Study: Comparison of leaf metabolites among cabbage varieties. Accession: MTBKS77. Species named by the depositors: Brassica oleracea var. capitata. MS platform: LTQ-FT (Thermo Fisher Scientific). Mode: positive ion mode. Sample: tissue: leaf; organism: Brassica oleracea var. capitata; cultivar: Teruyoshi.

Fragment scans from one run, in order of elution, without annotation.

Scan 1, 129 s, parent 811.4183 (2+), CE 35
666.126 123
680.054 436
680.931 66
722.661 122
736.562 999
737.415 141
787.851 85
788.554 127
793.201 78
801.812 48
1065.518 80
1164.496 154
1165.542 101
1221.586 64

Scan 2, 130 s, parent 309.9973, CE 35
175.069 30
177.095 52
202.056 64
204.007 187
208.101 39
209.094 51
211.149 31
240.033 26
244.055 241
245.161 76
246.058 529
247.152 73
267.878 483
281.967 999

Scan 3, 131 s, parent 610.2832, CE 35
195.127 162
236.240 78
365.202 114
366.250 49
368.194 61
369.107 43
397.189 840
398.277 333
436.161 155
437.264 62
448.239 999
449.292 404
577.258 172
578.323 145

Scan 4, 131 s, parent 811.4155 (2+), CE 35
666.485 60
680.190 490
680.938 146
722.739 124
736.792 999
737.574 209
788.394 199
789.116 62
793.696 79
1066.484 80
1164.493 81
1165.573 181
1166.524 80
1222.605 97

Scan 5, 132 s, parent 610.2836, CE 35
195.145 157
236.187 74
365.220 115
366.233 36
368.177 108
397.262 870
398.272 246
436.121 164
437.245 34
448.195 999
449.246 243
577.254 218
578.253 94
592.291 30

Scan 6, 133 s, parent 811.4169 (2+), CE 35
665.848 91
666.580 144
680.120 864
680.977 156
722.683 215
736.387 977
737.030 999
787.776 156
788.546 227
793.135 114
1065.534 121
1164.517 261
1165.607 197
1221.642 107

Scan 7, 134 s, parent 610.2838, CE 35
195.126 135
236.187 67
365.319 101
366.257 39
368.205 101
397.282 845
398.286 199
434.287 25
436.155 142
448.248 999
449.214 221
577.304 190
578.307 72
592.226 39

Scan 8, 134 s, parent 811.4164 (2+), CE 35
666.173 149
680.200 473
680.995 157
722.989 186
727.775 67
736.734 999
737.473 310
788.590 230
1065.565 54
1066.582 68
1164.522 127
1165.560 196
1166.637 67
1222.616 62

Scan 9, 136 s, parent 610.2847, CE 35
195.109 137
236.230 62
365.215 98
366.253 50
368.258 61
369.281 48
397.219 802
398.207 296
436.201 126
448.235 999
449.310 338
577.323 207
578.387 104
592.202 47

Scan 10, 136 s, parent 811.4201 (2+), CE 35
666.593 81
680.181 493
681.040 150
722.892 184
727.778 64
736.434 285
737.040 999
737.923 95
788.261 136
793.590 90
1066.529 71
1164.593 85
1165.565 156
1222.495 90

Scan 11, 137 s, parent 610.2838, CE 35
195.112 139
236.229 60
365.260 128
366.293 44
368.180 94
397.275 864
398.276 226
434.272 29
436.078 136
448.195 999
449.208 245
577.279 187
578.302 82
592.227 34

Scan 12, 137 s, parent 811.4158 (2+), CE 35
666.257 104
680.215 399
681.102 136
723.070 142
736.803 999
737.576 333
788.640 178
793.624 126
1065.587 47
1066.557 56
1164.490 57
1165.508 140
1166.558 51
1222.462 73

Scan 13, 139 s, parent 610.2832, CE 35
195.062 135
236.270 79
365.211 101
366.263 62
368.222 57
397.299 778
398.337 500
435.515 45
436.176 87
437.232 59
448.213 999
449.232 517
577.336 162
578.313 176

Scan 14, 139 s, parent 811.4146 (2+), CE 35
666.098 192
679.759 488
680.479 485
722.655 222
736.329 999
736.995 998
787.872 193
788.593 194
793.211 129
1065.455 124
1066.496 89
1164.532 275
1165.582 176
1221.515 121

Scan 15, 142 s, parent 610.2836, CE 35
195.127 154
236.167 69
365.254 109
366.224 41
368.208 98
397.228 923
398.294 251
436.175 151
437.279 33
448.233 999
449.229 246
577.218 185
578.285 86
592.293 31

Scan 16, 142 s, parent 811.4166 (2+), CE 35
665.784 79
666.526 101
679.799 176
680.503 394
722.728 150
736.672 999
737.468 272
788.359 266
793.700 95
1065.580 56
1164.441 142
1165.527 160
1221.623 59
1222.527 73

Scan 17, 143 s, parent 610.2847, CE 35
195.107 134
236.193 68
365.237 96
366.208 50
368.180 112
397.212 883
398.255 235
436.151 146
437.185 31
448.195 999
449.226 232
577.283 192
578.386 84
592.271 40

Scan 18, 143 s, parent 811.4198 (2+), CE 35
666.121 128
680.151 486
680.986 127
722.687 115
736.668 999
737.591 278
788.170 191
793.613 71
1065.535 73
1066.511 56
1164.541 128
1165.587 142
1166.612 50
1222.608 72

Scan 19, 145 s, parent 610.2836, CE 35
195.181 160
236.288 67
365.206 116
366.291 41
368.245 112
369.238 32
397.222 984
398.219 282
434.204 35
436.177 125
448.251 999
449.193 305
577.242 202
578.281 93

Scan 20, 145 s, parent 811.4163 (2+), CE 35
666.097 204
679.862 475
680.586 424
722.673 190
727.690 72
736.390 999
737.063 847
788.171 304
793.420 88
1065.517 115
1164.541 255
1165.598 167
1221.596 109
1222.574 79

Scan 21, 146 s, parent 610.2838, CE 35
195.194 134
236.147 78
365.229 104
366.296 47
368.189 87
397.231 848
398.261 265
436.161 131
437.117 36
448.195 999
449.263 274
577.310 208
578.320 89
592.256 34

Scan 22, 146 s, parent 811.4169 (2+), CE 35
666.130 124
680.337 640
722.804 147
723.542 97
736.827 999
737.545 303
788.510 224
793.299 59
794.102 63
1066.547 88
1164.433 95
1165.586 201
1166.689 63
1222.638 113

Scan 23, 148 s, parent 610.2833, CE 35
195.140 142
236.251 56
365.245 96
366.235 56
368.243 81
397.245 896
398.230 259
436.150 148
437.266 36
448.199 999
449.232 290
577.249 189
578.279 128
592.279 31

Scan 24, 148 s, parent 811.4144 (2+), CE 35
665.862 65
666.539 110
679.792 236
680.483 348
722.641 123
736.592 999
737.560 181
787.821 82
788.527 140
794.115 62
1065.526 66
1164.555 147
1165.557 109
1222.535 57

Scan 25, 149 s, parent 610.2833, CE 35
195.158 163
236.119 65
365.218 119
366.256 53
368.225 76
397.239 927
398.325 341
436.066 174
437.259 52
448.222 999
449.212 331
577.260 188
578.267 113
592.345 36

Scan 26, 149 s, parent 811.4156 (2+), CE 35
666.111 107
679.880 283
680.540 258
722.416 63
723.049 94
736.621 999
737.435 162
788.159 196
793.551 79
1065.494 69
1164.514 150
1165.615 111
1221.545 50
1222.619 50

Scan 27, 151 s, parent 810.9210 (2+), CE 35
666.051 209
680.000 763
680.912 75
722.573 190
728.252 58
736.285 999
736.966 672
788.123 267
793.107 150
994.495 76
1065.484 131
1164.487 221
1165.518 143
1221.574 89

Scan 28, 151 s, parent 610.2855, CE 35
195.087 151
236.161 73
365.261 113
366.182 41
368.242 95
397.240 831
398.230 279
436.160 125
437.240 34
448.223 999
449.238 280
577.248 204
578.242 96
592.230 39

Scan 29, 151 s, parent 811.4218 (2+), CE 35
666.148 167
680.212 634
681.013 178
722.738 161
728.049 113
736.731 999
737.563 401
788.500 271
793.798 214
1066.622 151
1164.597 128
1165.581 267
1166.613 91
1222.514 88

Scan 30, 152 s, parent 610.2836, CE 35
195.154 142
236.166 59
365.234 102
366.297 40
368.210 87
369.291 32
397.231 829
398.224 261
436.228 127
448.208 999
449.265 270
577.247 176
578.365 99
592.265 34

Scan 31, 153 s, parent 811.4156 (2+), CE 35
666.115 120
680.150 444
680.936 110
722.378 65
723.116 70
727.963 67
736.636 999
737.411 187
787.777 83
788.390 78
793.217 65
1164.473 132
1165.538 127
1222.613 62

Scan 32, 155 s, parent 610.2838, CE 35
195.114 158
224.133 39
236.178 78
365.212 106
366.193 52
368.174 104
397.251 899
398.256 308
436.155 144
437.250 40
448.201 999
449.263 307
577.251 200
578.248 99

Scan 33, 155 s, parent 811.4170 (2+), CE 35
665.916 63
666.580 75
679.813 217
680.589 354
722.727 103
736.663 999
737.462 232
788.205 162
789.067 70
1065.504 62
1164.546 133
1165.594 157
1221.485 59
1222.563 62

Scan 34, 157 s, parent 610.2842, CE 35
195.123 122
236.167 72
365.199 134
366.286 38
368.200 105
397.230 797
398.228 268
436.188 114
437.213 43
448.247 999
449.239 340
577.282 197
578.305 108
592.233 34

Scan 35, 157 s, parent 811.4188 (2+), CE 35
665.831 76
666.561 68
680.099 447
681.018 86
722.624 127
727.784 51
736.606 999
737.528 136
788.106 188
793.222 73
1065.527 85
1164.580 164
1165.600 103
1221.587 73

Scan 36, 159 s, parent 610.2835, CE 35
174.202 39
195.099 154
236.158 84
365.237 109
366.321 46
368.168 100
397.256 962
398.326 232
436.189 154
448.218 999
449.183 262
577.251 212
578.312 80
592.275 41

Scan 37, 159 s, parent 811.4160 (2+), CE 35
666.091 144
680.094 512
680.883 85
722.768 133
736.601 999
737.474 199
788.192 159
793.190 65
801.713 67
1065.526 90
1164.592 191
1165.563 141
1221.595 75
1222.674 65

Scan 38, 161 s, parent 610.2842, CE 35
174.132 34
195.175 135
236.169 63
365.318 104
366.332 39
368.278 95
397.297 919
398.296 246
436.116 134
448.173 999
449.210 258
577.321 210
578.299 83
592.206 38

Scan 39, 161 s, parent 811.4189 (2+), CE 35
665.896 64
666.589 116
679.794 151
680.503 518
722.800 129
736.735 999
737.458 289
788.281 179
794.084 77
802.046 74
1066.467 69
1164.531 99
1165.564 194
1166.645 61

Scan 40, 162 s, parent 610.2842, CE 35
195.099 140
236.241 62
365.237 105
366.245 39
368.228 90
397.233 839
398.245 258
436.114 137
437.188 32
448.216 999
449.302 257
577.300 207
578.321 88
592.301 30

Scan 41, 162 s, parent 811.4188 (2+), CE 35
666.048 110
679.854 279
680.534 241
722.684 130
736.596 999
737.426 142
787.944 76
788.565 112
793.618 71
1065.509 68
1164.543 149
1165.558 99
1221.554 66
1222.583 47

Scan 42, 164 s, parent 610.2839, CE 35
195.118 135
236.230 73
365.237 116
366.276 43
368.302 91
397.222 899
398.233 218
434.230 30
436.221 137
448.227 999
449.228 237
577.303 211
578.372 81
592.249 32

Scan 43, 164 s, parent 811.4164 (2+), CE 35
666.056 122
680.097 559
680.968 98
722.391 82
723.145 68
736.552 999
737.380 147
788.128 168
793.556 65
801.793 56
1065.434 66
1164.541 172
1165.542 107
1221.595 58

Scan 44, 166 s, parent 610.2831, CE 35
195.079 126
236.240 64
365.283 106
366.309 44
368.241 96
397.278 836
398.340 217
436.108 135
437.301 36
448.203 999
449.205 250
577.287 195
578.327 87
592.204 33

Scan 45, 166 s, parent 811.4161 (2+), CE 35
666.194 107
680.353 506
681.352 56
722.917 103
736.954 999
788.269 129
788.921 61
793.218 38
794.045 53
1066.550 66
1164.448 70
1165.538 161
1166.607 41
1222.626 49

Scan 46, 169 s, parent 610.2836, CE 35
195.102 130
236.181 63
365.286 124
366.229 48
368.228 98
397.306 909
398.304 221
434.241 28
436.107 151
448.227 999
449.217 224
577.280 214
578.380 84
592.252 33

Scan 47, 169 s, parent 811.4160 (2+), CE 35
666.266 137
680.204 452
681.034 182
722.885 122
736.779 999
737.476 355
788.354 183
789.020 58
793.781 103
1065.663 63
1066.629 54
1164.451 82
1165.575 169
1222.563 81

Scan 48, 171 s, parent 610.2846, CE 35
195.160 125
236.181 58
365.303 98
366.254 41
368.243 90
397.322 885
398.309 202
436.151 145
437.309 27
448.209 999
449.214 207
577.235 196
578.257 70
592.237 34

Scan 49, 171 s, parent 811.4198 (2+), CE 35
666.047 139
680.083 499
680.985 104
722.664 112
736.612 999
737.468 173
788.111 163
788.959 88
792.797 50
793.615 97
1065.496 80
1164.518 150
1165.591 102
1221.587 47

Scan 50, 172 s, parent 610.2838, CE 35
195.068 142
236.193 73
365.239 109
366.278 46
368.134 89
397.230 877
398.254 235
436.165 125
437.289 44
448.216 999
449.214 258
577.287 195
578.408 86
592.233 34

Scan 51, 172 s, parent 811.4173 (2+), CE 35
665.814 59
666.520 74
679.802 252
680.562 368
722.690 131
727.888 58
736.641 999
737.443 187
787.801 100
788.560 172
1164.557 159
1165.586 111
1221.565 56
1222.582 58

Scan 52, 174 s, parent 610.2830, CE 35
195.199 112
224.185 27
236.232 61
365.245 95
366.247 38
368.206 93
397.219 855
398.240 210
436.260 129
448.263 999
449.258 203
577.306 194
578.330 72
592.273 29

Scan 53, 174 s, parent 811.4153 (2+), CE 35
666.089 99
680.109 478
680.992 95
723.150 93
736.650 999
737.460 214
788.179 154
788.838 64
793.620 81
801.870 63
1065.496 62
1164.555 152
1165.580 104
1222.607 59

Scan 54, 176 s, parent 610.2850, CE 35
195.121 132
236.212 62
365.302 108
366.363 40
368.240 98
397.276 898
398.280 208
434.233 28
436.181 133
448.215 999
449.197 220
577.285 206
578.333 68
592.276 33

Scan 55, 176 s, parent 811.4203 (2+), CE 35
666.527 108
680.156 580
680.947 127
722.565 155
736.301 396
736.989 999
737.979 73
788.238 207
793.255 73
793.913 63
1065.476 57
1164.614 165
1165.619 175
1222.592 93

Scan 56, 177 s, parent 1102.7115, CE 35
485.243 214
486.278 186
607.222 111
608.342 61
647.263 314
648.292 183
665.309 999
666.293 540
892.395 142
971.441 67
1043.366 133
1044.457 209
1083.649 185
1084.672 299

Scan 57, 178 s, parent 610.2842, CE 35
195.092 143
236.194 69
365.269 110
366.260 46
368.136 116
397.287 878
398.263 254
436.117 135
437.255 34
448.200 999
449.302 257
577.271 187
578.252 75
592.224 33

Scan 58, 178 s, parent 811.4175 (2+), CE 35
665.811 92
666.548 146
680.079 786
680.915 101
722.678 195
736.345 999
737.052 928
788.181 310
793.259 112
801.694 88
1065.477 120
1164.541 279
1165.579 169
1221.571 107

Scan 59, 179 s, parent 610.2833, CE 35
195.085 146
224.142 28
236.179 60
365.269 101
366.346 41
368.191 96
397.241 873
398.239 224
436.217 129
448.200 999
449.314 267
577.298 217
578.370 74
592.306 39

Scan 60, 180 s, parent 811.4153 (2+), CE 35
666.186 131
679.805 184
680.493 427
722.608 88
736.673 999
737.495 255
788.180 144
788.974 71
794.073 60
801.858 66
1065.539 59
1164.504 132
1165.554 132
1221.718 65

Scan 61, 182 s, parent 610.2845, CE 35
195.168 135
236.176 65
365.223 104
366.265 40
368.198 93
397.272 916
398.252 201
434.267 28
436.162 145
448.248 999
449.231 261
577.274 205
578.300 78
592.280 34

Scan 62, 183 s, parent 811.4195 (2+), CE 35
665.852 64
666.475 89
679.806 265
680.506 336
722.660 117
736.607 999
737.411 187
788.142 199
793.166 64
801.773 61
1065.454 65
1164.508 148
1165.557 107
1221.645 57

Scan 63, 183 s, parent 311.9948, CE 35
177.028 66
203.908 216
205.995 82
210.111 52
211.070 69
245.217 63
246.043 638
247.060 178
248.037 345
249.129 55
269.152 62
269.970 523
283.123 150
283.997 999

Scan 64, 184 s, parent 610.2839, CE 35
195.087 146
236.154 70
365.247 107
366.330 38
368.207 110
397.310 911
398.292 213
434.237 28
436.131 154
448.202 999
449.198 236
577.213 190
578.286 75
592.291 38

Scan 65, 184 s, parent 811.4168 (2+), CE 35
666.181 135
679.838 233
680.499 322
722.996 104
736.652 999
737.481 229
788.127 171
788.950 71
793.498 98
1065.417 63
1066.570 61
1164.499 132
1165.558 111
1221.703 61

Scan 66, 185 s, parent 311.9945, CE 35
177.097 61
203.966 147
206.006 72
209.038 29
210.143 48
211.215 64
245.081 29
246.076 513
247.095 104
248.051 309
249.085 34
269.188 34
269.985 484
283.989 999

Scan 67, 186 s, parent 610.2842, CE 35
195.119 131
236.223 58
365.271 116
366.166 41
368.186 103
397.279 822
398.384 234
436.124 160
437.138 32
448.221 999
449.195 267
577.254 185
578.374 94
592.295 42

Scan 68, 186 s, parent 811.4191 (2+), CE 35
666.567 112
679.779 191
680.522 357
722.701 134
727.946 76
736.643 999
737.473 228
788.188 153
793.129 69
794.117 77
1065.489 68
1066.554 49
1164.506 126
1165.586 154

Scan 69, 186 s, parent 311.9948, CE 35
176.963 71
179.103 29
203.950 195
206.053 108
209.186 29
210.081 60
211.214 70
246.075 534
247.106 138
248.064 287
249.104 42
269.922 528
283.080 89
284.015 999

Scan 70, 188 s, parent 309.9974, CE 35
175.093 24
177.044 42
202.018 112
204.016 162
208.096 61
209.073 63
210.138 28
239.941 29
244.034 289
244.973 50
246.007 584
247.057 94
267.883 548
282.025 999

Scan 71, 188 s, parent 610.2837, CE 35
195.173 142
236.176 68
365.204 107
366.197 44
368.156 86
397.217 788
398.291 259
436.196 133
437.240 37
448.232 999
449.225 285
577.316 190
578.296 96
592.339 40

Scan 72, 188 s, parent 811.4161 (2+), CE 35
666.035 113
680.092 462
680.901 72
722.657 137
736.574 999
737.402 144
788.105 186
793.178 82
793.979 54
1065.462 83
1066.553 43
1164.500 171
1165.581 91
1221.562 63

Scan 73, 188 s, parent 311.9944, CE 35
176.981 65
204.158 185
206.060 100
209.033 40
210.106 70
211.191 63
246.006 662
247.124 172
248.065 337
249.182 43
269.093 49
270.014 565
283.272 134
284.041 999

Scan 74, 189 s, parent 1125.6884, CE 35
864.475 23
995.661 73
996.558 52
1038.570 45
1039.579 40
1066.043 170
1066.715 875
1067.664 999
1096.652 37
1097.708 43
1106.606 237
1107.632 258

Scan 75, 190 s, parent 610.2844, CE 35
195.120 136
236.202 70
365.242 116
366.310 40
368.235 91
397.233 915
398.260 241
436.241 139
437.251 35
448.225 999
449.216 274
577.306 184
578.387 86
592.285 27

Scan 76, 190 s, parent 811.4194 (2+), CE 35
665.814 111
666.526 100
680.063 688
680.966 104
722.689 162
736.316 797
737.026 999
788.105 284
793.642 121
801.871 76
1065.475 98
1164.529 246
1165.569 149
1221.547 82

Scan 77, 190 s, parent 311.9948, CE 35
177.084 50
203.994 194
206.040 100
209.091 38
210.068 65
211.187 64
245.279 57
246.043 603
247.118 189
248.058 338
249.123 47
269.898 564
283.143 143
283.998 999

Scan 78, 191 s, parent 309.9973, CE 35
177.092 50
201.930 98
204.008 174
208.109 54
209.163 54
210.150 36
211.193 29
240.075 31
244.045 282
245.210 83
246.072 550
247.112 103
267.953 559
281.978 999

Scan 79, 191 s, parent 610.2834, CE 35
195.095 146
236.160 73
365.268 134
366.342 47
368.162 113
397.255 863
398.314 297
436.149 138
437.281 45
448.199 999
449.232 309
577.325 218
578.394 91
592.159 40

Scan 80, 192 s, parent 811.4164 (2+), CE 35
665.778 64
666.405 53
680.085 434
680.944 79
722.725 120
736.593 999
737.450 152
788.067 172
793.157 83
794.029 55
1065.487 73
1164.496 165
1165.571 99
1221.589 56

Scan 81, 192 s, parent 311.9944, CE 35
177.057 62
204.027 237
206.091 70
209.104 50
210.141 53
211.106 55
245.193 63
246.065 543
247.085 142
248.089 315
249.218 52
269.878 559
283.218 117
284.069 999

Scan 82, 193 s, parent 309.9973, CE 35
175.026 28
177.061 60
180.098 22
202.070 87
204.125 144
208.113 42
209.147 45
210.091 24
240.063 24
244.050 290
246.077 519
247.122 75
267.934 496
281.981 999

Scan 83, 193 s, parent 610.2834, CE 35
195.125 138
236.223 72
365.222 113
366.236 41
368.189 95
397.212 877
398.276 200
436.183 134
437.164 26
448.243 999
449.307 249
577.303 200
578.296 82
592.235 26

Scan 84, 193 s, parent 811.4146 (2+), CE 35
666.091 123
679.812 238
680.566 327
722.623 141
736.587 999
737.455 158
787.878 97
788.575 130
793.179 71
801.691 51
1065.557 61
1164.569 155
1165.564 112
1221.597 67

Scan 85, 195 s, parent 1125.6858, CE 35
864.539 23
995.519 61
996.684 53
1039.502 37
1066.598 503
1067.638 999
1097.708 25
1106.614 104
1107.771 219

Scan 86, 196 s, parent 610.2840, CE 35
195.145 153
236.147 70
365.192 115
366.226 72
368.297 96
397.234 936
398.337 273
434.315 40
436.233 143
437.222 42
448.280 999
449.273 287
577.272 203
578.366 87

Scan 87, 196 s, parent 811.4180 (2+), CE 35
666.084 123
679.837 261
680.548 364
722.617 147
736.607 999
737.434 208
788.179 187
793.265 64
801.735 54
1065.498 57
1066.564 60
1164.540 161
1165.573 130
1221.629 57

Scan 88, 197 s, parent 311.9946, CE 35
177.042 70
178.986 35
182.120 33
204.009 213
206.095 74
209.098 49
210.088 37
211.103 63
245.991 500
247.092 100
248.047 279
269.890 479
283.054 55
284.109 999

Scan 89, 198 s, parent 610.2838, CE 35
195.130 138
236.121 71
365.252 105
366.215 55
368.227 100
369.302 39
397.241 884
398.293 361
436.082 149
437.199 54
448.232 999
449.193 370
577.269 177
578.327 159

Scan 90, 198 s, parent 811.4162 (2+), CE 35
665.918 68
666.570 60
680.130 411
681.007 48
722.659 109
727.708 36
736.718 999
788.144 175
793.181 72
994.449 36
1065.454 67
1164.485 148
1165.551 93
1221.595 65

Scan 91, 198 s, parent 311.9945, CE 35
176.886 56
179.054 36
203.978 191
206.032 100
210.095 61
211.163 58
245.083 24
246.055 594
247.101 142
248.060 302
249.135 53
269.894 621
283.258 180
284.036 999
